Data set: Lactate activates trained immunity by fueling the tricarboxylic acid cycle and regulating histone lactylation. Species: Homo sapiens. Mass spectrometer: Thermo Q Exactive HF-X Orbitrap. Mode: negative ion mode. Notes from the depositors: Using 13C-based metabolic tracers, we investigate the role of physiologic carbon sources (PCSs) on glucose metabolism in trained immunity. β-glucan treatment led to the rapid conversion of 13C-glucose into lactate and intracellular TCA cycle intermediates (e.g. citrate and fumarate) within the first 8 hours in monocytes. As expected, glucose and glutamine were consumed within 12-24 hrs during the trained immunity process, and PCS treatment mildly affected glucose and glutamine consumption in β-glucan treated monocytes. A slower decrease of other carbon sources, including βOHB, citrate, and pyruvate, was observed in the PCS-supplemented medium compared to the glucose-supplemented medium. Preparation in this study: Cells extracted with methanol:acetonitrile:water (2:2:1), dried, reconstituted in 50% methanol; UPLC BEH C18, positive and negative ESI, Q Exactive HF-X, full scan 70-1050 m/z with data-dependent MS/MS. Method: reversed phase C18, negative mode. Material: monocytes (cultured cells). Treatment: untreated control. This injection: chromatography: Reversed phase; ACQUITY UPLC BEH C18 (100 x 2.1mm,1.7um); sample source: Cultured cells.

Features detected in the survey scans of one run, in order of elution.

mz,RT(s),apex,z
900.5691,667,9.0e3,-
853.5841,667,6.9e3,-
761.5202,668,2.9e4,-
778.5520,668,2.4e4,1
802.5443,668,2.3e4,1
816.5611,668,2.1e4,1
902.5992,668,1.7e4,-
810.5695,668,1.5e4,1
784.4463,668,1.2e4,-
684.4312,668,1.1e4,-
860.5720,668,1.1e4,-
826.7010,668,8.2e3,-
796.4822,668,7.8e3,-
919.7134,668,7.7e3,-
849.5180,668,7.2e3,-
797.7282,668,4.6e3,-
874.5050,669,1.3e4,-
876.6322,669,1.2e4,-
792.5936,669,1.1e4,-
927.5427,669,1.0e4,-
812.5851,669,8.4e3,-
651.3839,669,8.2e3,-
790.1472,669,6.6e3,-
731.5453,669,5.3e3,-
864.5431,669,5.3e3,-
796.7143,670,1.1e4,-
878.7451,670,1.1e4,-
856.4959,672,1.7e4,1
790.4255,672,7.8e3,-
928.5971,672,1.1e4,-
923.6258,672,6.6e3,-
754.4753,672,5.1e3,-
647.5305,672,4.1e3,-
790.6000,673,3.1e4,-
761.5015,673,3.1e4,-
814.6019,673,2.3e4,1
807.5400,673,2.0e4,-
858.5567,673,1.4e4,1
782.5406,673,1.3e4,-
835.5575,673,1.1e4,-
997.5254,673,1.1e4,-
656.4331,673,8.4e3,-
790.9477,673,6.9e3,-
796.5340,673,5.6e3,-
820.5805,674,2.1e4,-
883.6110,674,1.6e4,-
934.5852,674,1.4e4,-
757.5100,674,1.2e4,-
875.5336,674,9.1e3,-
790.6880,674,7.6e3,-
945.4932,676,2.4e4,-
677.4024,676,1.7e4,-
832.5376,676,1.1e4,1
891.5277,676,6.3e3,-
878.0525,677,3.2e4,1
885.8278,677,1.4e4,-
871.4553,677,1.4e4,-
886.8445,677,6.7e3,-
790.5105,677,2.9e4,-
896.5969,677,1.5e4,1
872.4454,677,6.9e3,-
878.6754,678,2.5e4,1
878.7043,678,1.0e4,-
690.5118,678,9.9e3,-
935.5890,678,8.1e3,-
876.8268,678,8.0e3,-
772.5198,678,6.9e3,-
851.5124,678,6.9e3,-
763.5188,680,2.3e4,-
902.5856,680,1.7e4,-
742.5243,680,1.0e4,1
818.5961,680,5.8e3,-
870.5936,680,5.7e3,1
687.5830,680,5.3e3,-
814.4846,681,2.4e4,-
761.5880,681,2.1e4,1
835.5733,681,1.3e4,-
922.6212,681,1.1e4,-
802.6338,681,6.8e3,-
942.5793,681,5.4e3,-
686.5776,681,3.7e3,-
802.6095,682,3.1e4,1
756.5249,682,3.9e3,-
920.7164,682,3.6e3,-
806.5766,684,2.2e4,-
710.4449,684,2.1e4,-
826.5291,684,1.9e4,-
931.5237,684,9.4e3,-
814.5454,684,8.7e3,-
1024.5287,684,7.5e3,-
836.6252,684,3.5e3,-
974.5309,685,2.1e4,-
878.5185,685,1.2e4,-
880.5388,685,9.7e3,1
962.5590,685,6.4e3,-
873.5608,685,4.7e3,-
712.4609,686,1.9e4,1
949.5709,686,8.1e3,-
948.5670,686,8.1e3,-
665.3996,686,6.0e3,-
774.5008,686,4.9e3,-
792.4882,688,2.7e4,-
915.5289,688,1.6e4,-
897.5170,688,6.6e3,-
831.5271,688,5.3e3,-
648.4851,689,2.7e4,1
724.5335,689,2.4e4,-
828.6766,689,1.8e4,-
850.5301,689,1.7e4,1
874.5063,689,1.6e4,-
829.6809,689,1.5e4,-
831.4855,689,1.4e4,1
736.4607,689,1.4e4,-
753.5514,689,1.4e4,1
814.5652,689,1.1e4,-
936.5622,689,1.1e4,-
848.4926,689,8.8e3,-
800.5134,689,7.5e3,-
733.5885,689,7.3e3,-
656.3244,689,6.0e3,-
799.5174,689,5.2e3,-
915.5902,689,4.9e3,-
719.5182,691,3.1e4,1
697.4862,691,3.0e4,1
887.5717,691,2.8e4,1
858.5569,691,2.8e4,1
855.5293,691,2.8e4,1
730.5069,691,2.6e4,-
735.5674,691,2.6e4,1
763.5821,691,2.6e4,1
815.4910,691,2.6e4,-
776.4937,691,2.5e4,1
936.6008,691,2.3e4,1
923.5911,691,2.2e4,-
828.4839,691,2.1e4,1
861.5196,691,2.1e4,1
868.5412,691,2.1e4,1
938.5388,691,2.0e4,1
677.5266,691,2.0e4,1
752.5312,691,2.0e4,1
926.5801,691,1.9e4,-
738.5151,691,1.9e4,-
868.5043,691,1.8e4,-
783.5392,691,1.8e4,1
827.5322,691,1.7e4,1
866.5252,691,1.7e4,1
864.5464,691,1.6e4,1
810.5134,691,1.6e4,-
740.4926,691,1.6e4,-
811.5171,691,1.5e4,-
854.4825,691,1.5e4,1
824.5125,691,1.4e4,1
785.5013,691,1.4e4,-
930.5576,691,1.3e4,1
874.5658,691,1.3e4,1
873.5201,691,1.3e4,-
889.5479,691,1.3e4,-
941.7925,691,1.3e4,1
872.4923,691,1.1e4,-
892.5392,691,1.0e4,-
903.5042,691,9.7e3,-
774.4775,691,9.7e3,-
988.7996,691,9.5e3,-
719.5365,691,9.2e3,-
1005.8075,691,9.1e3,-
653.4800,691,8.8e3,-
987.7968,691,8.6e3,-
641.3798,691,8.5e3,-
768.4879,691,8.4e3,-
902.5599,691,7.0e3,-
903.5627,691,6.7e3,-
828.5056,691,5.9e3,-
844.5184,691,5.4e3,-
737.5174,693,2.5e4,-
830.5611,693,2.4e4,1
856.4981,693,2.4e4,-
780.4883,693,1.9e4,-
880.5766,693,1.8e4,1
811.4984,693,1.7e4,-
722.5479,693,1.6e4,1
846.5357,693,1.5e4,1
876.5466,693,1.5e4,1
889.5876,693,1.4e4,-
721.5518,693,1.4e4,-
746.5757,693,1.4e4,-
752.4939,693,1.1e4,-
762.4773,693,1.0e4,-
900.5067,693,1.0e4,-
848.5144,693,9.1e3,1
801.5715,693,9.1e3,-
795.6006,693,8.5e3,-
829.5081,693,8.4e3,-
754.4738,693,7.6e3,-
843.5292,693,6.0e3,-
947.5105,695,2.7e4,-
901.5121,695,1.7e4,-
749.5513,695,1.6e4,1
841.5279,695,1.6e4,-
691.5065,695,1.1e4,-
912.5399,695,7.4e3,-
939.7186,697,2.4e4,1
953.7381,697,1.2e4,1
721.5784,697,4.9e3,-
899.5114,698,1.4e4,-
837.4976,698,1.1e4,-
756.5271,698,9.8e3,-
975.5386,698,8.4e3,-
904.5442,698,7.3e3,-
845.5522,698,6.8e3,-
937.5679,698,3.9e3,-
916.5373,700,3.2e4,-
757.5244,700,2.0e4,-
764.5489,700,1.8e4,-
843.5608,700,1.8e4,-
853.5479,700,1.5e4,-
966.5745,700,1.4e4,1
864.6167,700,1.4e4,1
816.4954,700,1.2e4,-
902.5807,700,9.9e3,1
932.5688,700,9.5e3,-
792.5198,700,9.5e3,-
927.5854,700,8.8e3,-
885.5752,700,8.6e3,-
824.5872,700,8.1e3,-
842.5972,700,7.2e3,-
958.5292,700,6.2e3,-
984.5270,700,5.8e3,-
735.4322,700,5.5e3,-
890.5890,700,5.4e3,-
998.5122,700,5.2e3,-
709.4851,700,5.0e3,-
721.4869,701,2.1e4,-
888.5452,701,1.4e4,-
805.5856,701,8.5e3,-
942.6149,701,7.8e3,-
876.5065,701,6.2e3,-
911.5460,701,5.0e3,-
760.7206,701,4.5e3,-
722.4799,702,2.9e4,1
782.5404,702,2.5e4,-
852.6307,702,1.7e4,1
827.6356,702,1.1e4,-
831.4833,702,4.5e3,-
906.5572,703,3.1e4,1
866.5933,703,1.7e4,1
910.5872,703,1.3e4,1
970.5080,703,1.2e4,1
812.5498,703,1.2e4,-
850.5080,703,1.1e4,-
766.5980,703,7.9e3,1
820.5669,703,7.4e3,-
825.5074,703,6.5e3,1
766.4196,703,5.3e3,-
886.4951,703,5.1e3,-
694.4508,703,4.6e3,-
933.5739,703,3.9e3,-
846.5605,705,7.1e3,-
792.5811,705,6.0e3,-
883.4895,706,1.8e4,1
791.4911,706,1.3e4,-
964.5577,706,1.2e4,1
762.5144,706,1.2e4,-
862.5866,706,1.1e4,1
822.5703,706,6.8e3,-
720.4674,706,4.7e3,-
914.5564,706,4.7e3,-
839.5606,706,4.4e3,-
793.5087,707,2.9e4,-
758.5035,707,2.3e4,1
745.4615,707,1.9e4,-
1019.5128,707,1.7e4,1
947.5109,707,1.3e4,1
810.5693,707,1.1e4,-
850.6035,707,9.1e3,1
938.5577,707,7.4e3,-
908.5981,707,6.2e3,-
880.5404,707,5.8e3,-
813.5543,707,5.5e3,-
835.6195,707,5.0e3,-
672.5010,707,4.8e3,-
952.5975,707,2.8e3,-
870.5926,708,2.6e4,1
745.4752,708,1.4e4,-
881.4828,708,7.2e3,-
755.5122,708,6.2e3,-
655.4249,709,3.0e4,1
823.5558,709,1.3e4,-
983.8562,709,9.5e3,1
878.5016,709,5.2e3,-
767.4939,710,1.1e4,-
722.5186,710,9.5e3,-
982.5645,710,8.6e3,1
811.5734,710,7.0e3,-
913.5598,710,5.7e3,-
819.6448,710,4.0e3,-
866.5977,711,8.0e3,-
828.5224,711,5.3e3,-
760.5558,711,4.7e3,-
805.5621,711,4.2e3,-
710.4903,711,3.9e3,-
797.5392,713,1.0e4,-
730.5089,713,5.1e3,-
927.5415,714,1.6e4,-
835.6196,714,9.0e3,1
855.5253,714,8.6e3,-
655.4395,714,7.7e3,-
856.4983,714,6.1e3,-
834.4962,714,6.0e3,-
758.5677,714,6.0e3,-
884.5027,714,4.5e3,-
723.5216,714,4.5e3,-
799.5552,715,2.9e4,-
763.5650,715,1.6e4,1
966.5538,715,1.0e4,1
709.4859,715,1.0e4,-
919.7150,715,8.0e3,-
857.5020,715,5.9e3,-
855.6761,715,5.1e3,-
855.0516,715,5.0e3,-
746.2131,715,3.3e3,-
897.4951,715,1.7e4,1
832.4967,715,4.6e3,-
899.6234,715,3.8e3,-
808.5546,716,2.1e4,-
791.4928,716,1.8e4,-
740.9192,716,1.5e4,-
747.5707,716,1.3e4,-
752.1795,716,1.2e4,-
847.7443,716,1.0e4,-
795.5439,716,7.5e3,-
789.5500,716,6.9e3,-
940.5168,716,6.9e3,-
736.5546,716,6.4e3,-
753.1956,716,6.3e3,-
1041.7053,716,5.0e3,-
848.7371,716,4.8e3,-
654.5129,716,2.8e3,-
713.5183,716,7.6e3,-
741.9106,716,6.8e3,-
824.5822,716,3.9e3,-
787.6014,717,1.7e4,1
746.1496,717,6.0e3,-
898.6222,717,5.5e3,-
747.9084,717,4.7e3,-
877.5485,718,2.0e4,-
809.5572,718,1.2e4,-
892.4499,718,7.5e3,1
746.4230,718,6.9e3,-
745.1310,718,5.5e3,-
912.6011,718,5.4e3,-
846.4465,718,4.2e3,-
730.4875,719,4.9e3,-
746.5776,719,1.5e4,-
758.5181,719,1.5e4,-
854.6731,719,1.1e4,-
839.5694,719,8.0e3,-
830.6247,719,6.0e3,-
927.5225,719,4.5e3,-
816.5238,720,3.1e4,1
746.5671,720,2.9e4,-
775.5352,720,2.7e4,-
855.6494,720,2.6e4,-
907.5945,720,2.1e4,-
854.6598,720,2.1e4,1
750.4762,720,2.0e4,1
746.6361,720,1.4e4,-
794.5395,720,1.2e4,-
796.5825,720,1.2e4,-
767.4927,720,1.2e4,-
687.5021,720,8.8e3,1
1040.6999,720,8.3e3,-
746.6237,720,7.7e3,-
764.4927,720,7.2e3,-
776.5556,720,6.6e3,-
746.8797,720,5.8e3,-
712.5314,720,5.5e3,-
694.5675,720,4.8e3,-
844.4852,720,4.5e3,-
950.4503,720,4.5e3,-
863.5686,720,3.5e3,-
830.4783,721,8.9e3,-
847.5729,721,7.1e3,-
925.5498,721,6.5e3,-
654.5546,722,5.6e3,-
793.4939,722,3.6e3,-
882.4929,723,2.6e4,-
704.5499,723,2.2e4,-
712.4973,723,2.2e4,1
754.5079,723,1.7e4,-
993.4932,723,1.0e4,1
679.4177,723,8.6e3,1
784.4985,723,6.5e3,1
836.6245,723,5.3e3,-
675.5025,725,1.7e4,1
884.7398,725,1.0e4,1
814.4848,725,7.3e3,-
697.4861,725,5.5e3,-
936.5632,725,4.8e3,-
687.5831,725,4.6e3,-
911.5898,726,1.9e4,-
